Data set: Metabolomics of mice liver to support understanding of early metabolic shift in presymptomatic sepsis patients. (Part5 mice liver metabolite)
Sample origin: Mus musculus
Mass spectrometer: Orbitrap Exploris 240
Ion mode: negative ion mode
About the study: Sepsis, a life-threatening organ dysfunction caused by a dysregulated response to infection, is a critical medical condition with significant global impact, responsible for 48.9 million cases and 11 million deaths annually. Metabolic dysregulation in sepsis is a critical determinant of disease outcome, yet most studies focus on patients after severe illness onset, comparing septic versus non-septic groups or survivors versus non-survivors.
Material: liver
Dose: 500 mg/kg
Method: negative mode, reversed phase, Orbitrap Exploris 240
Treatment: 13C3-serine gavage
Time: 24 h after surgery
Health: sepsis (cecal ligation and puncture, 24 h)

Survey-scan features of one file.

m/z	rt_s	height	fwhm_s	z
435.225	415	1.3e5	3	-
428.201	415	1.2e5	5	-
568.261	415	8.0e4	2	-
331.207	415	7.0e4	6	-
350.185	415	5.2e4	3	-
456.063	415	1.8e5	3	-
206.082	415	1.2e5	3	-
485.222	415	1.1e5	5	-
626.354	415	1.1e5	3	-
628.315	415	1.0e5	3	-
390.207	415	8.5e4	3	-
617.313	415	6.5e4	2	-
425.133	415	5.5e4	3	-
446.034	415	5.5e4	3	-
372.214	416	2.1e5	7	-
430.160	416	2.1e5	3	-
474.189	416	1.7e5	5	-
461.089	416	1.2e5	3	-
529.250	416	1.2e5	5	-
563.234	416	7.9e4	3	-
740.346	416	7.7e4	5	-
469.223	416	7.4e4	3	-
924.427	416	7.1e4	2	-
486.257	416	6.9e4	3	-
662.329	416	6.6e4	3	-
416.092	416	5.9e4	3	-
451.233	416	5.8e4	6	-
744.362	416	5.7e4	2	-
330.204	417	3.7e5	6	-
274.166	417	1.9e5	3	-
376.201	417	1.7e5	5	1
403.220	417	1.5e5	3	-
406.199	417	1.5e5	3	1
729.435	417	1.2e5	3	-
547.239	417	1.2e5	3	-
528.288	417	1.1e5	3	1
444.197	417	9.3e4	6	-
860.488	417	9.1e4	3	2
511.238	417	8.9e4	3	1
747.353	417	7.9e4	3	-
660.843	417	7.6e4	3	2
577.299	417	5.3e4	3	-
888.005	417	2.3e5	3	2
433.246	417	2.1e5	3	1
384.175	417	1.4e5	2	-
876.464	417	1.1e5	3	2
333.178	417	9.4e4	3	-
406.235	417	8.8e4	7	-
225.161	417	7.4e4	3	-
270.182	417	6.8e4	3	-
164.035	417	6.6e4	3	-
306.159	417	6.3e4	3	-
438.224	417	6.0e4	5	-
506.212	417	5.3e4	3	-
429.236	418	3.3e5	3	1
378.203	418	2.3e5	3	1
433.192	418	1.5e5	3	-
653.801	418	1.2e5	3	2
444.225	418	1.1e5	3	1
362.208	418	9.9e4	3	-
389.162	418	9.5e4	3	-
392.168	418	8.9e4	3	-
332.162	418	7.1e4	5	-
605.331	418	5.8e4	2	-
527.270	419	2.8e5	4	1
459.283	419	2.7e5	3	1
245.097	419	2.5e5	3	-
435.225	419	2.3e5	3	-
549.218	419	2.2e5	3	-
449.255	419	2.1e5	3	1
558.315	419	2.1e5	3	-
364.189	419	1.7e5	4	1
548.287	419	1.5e5	3	1
626.302	419	1.4e5	3	-
476.273	419	1.3e5	3	1
458.212	419	1.2e5	3	-
391.199	419	1.2e5	3	-
512.309	419	1.2e5	3	-
513.305	419	1.1e5	3	-
481.230	419	9.6e4	3	-
575.306	419	9.6e4	3	-
380.162	419	7.2e4	3	-
494.155	419	5.6e4	4	-
413.277	419	2.7e5	5	1
236.093	419	2.0e5	3	-
462.186	419	1.1e5	3	-
540.304	419	1.0e5	3	-
399.262	419	8.3e4	3	-
667.404	419	7.5e4	3	-
213.113	419	6.3e4	3	-
456.233	420	3.6e5	3	1
172.098	420	3.0e5	3	-
334.177	420	1.9e5	3	-
378.217	420	1.7e5	3	-
127.076	420	1.6e5	3	-
318.192	420	1.4e5	3	-
174.105	420	1.4e5	3	-
726.405	420	1.3e5	3	1
676.317	420	1.2e5	3	-
405.235	420	1.1e5	3	-
